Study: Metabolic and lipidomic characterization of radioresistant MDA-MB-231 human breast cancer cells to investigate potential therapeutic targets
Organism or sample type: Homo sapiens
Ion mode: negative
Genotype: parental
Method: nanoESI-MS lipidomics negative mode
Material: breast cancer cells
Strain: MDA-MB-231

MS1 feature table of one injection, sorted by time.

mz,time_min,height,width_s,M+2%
838.6,1.23,2.5e3,4,-
820.4,1.23,2.4e3,4,-
1039.4,1.23,2.3e3,2,-
1012.8,1.23,2.3e3,3,-
764.5,1.23,2.3e3,6,-
616.0,1.23,6.2e3,8,-
588.2,1.23,5.2e3,2,-
835.6,1.23,4.7e3,1,-
775.6,1.23,3.8e3,7,-
509.9,1.23,3.5e3,13,-
630.0,1.23,2.9e3,4,-
549.2,1.23,2.8e3,8,-
512.2,1.23,2.8e3,4,-
716.6,1.23,2.7e3,7,-
884.6,1.23,2.4e3,3,-
759.6,1.23,6.0e3,5,-
539.0,1.23,6.2e3,4,-
789.6,1.23,4.9e3,4,-
591.1,1.23,3.6e3,7,-
614.4,1.23,3.5e3,3,-
591.7,1.23,3.2e3,3,-
889.8,1.23,2.7e3,1,-
1063.6,1.23,2.6e3,15,-
1038.9,1.23,2.5e3,4,-
837.8,1.23,2.5e3,3,-
747.3,1.24,4.6e3,2,-
552.1,1.24,4.1e3,3,-
556.4,1.24,3.3e3,6,-
844.5,1.24,3.2e3,9,-
576.4,1.24,2.7e3,3,-
884.6,1.24,2.4e3,3,-
789.8,1.24,4.1e3,1,-
862.7,1.24,3.4e3,6,-
551.2,1.24,4.1e3,6,-
1067.6,1.24,3.6e3,1,-
777.6,1.24,2.4e3,6,-
578.2,1.24,5.1e3,8,-
804.5,1.24,2.6e3,6,-
861.6,1.25,4.3e3,3,-
616.9,1.25,3.4e3,3,-
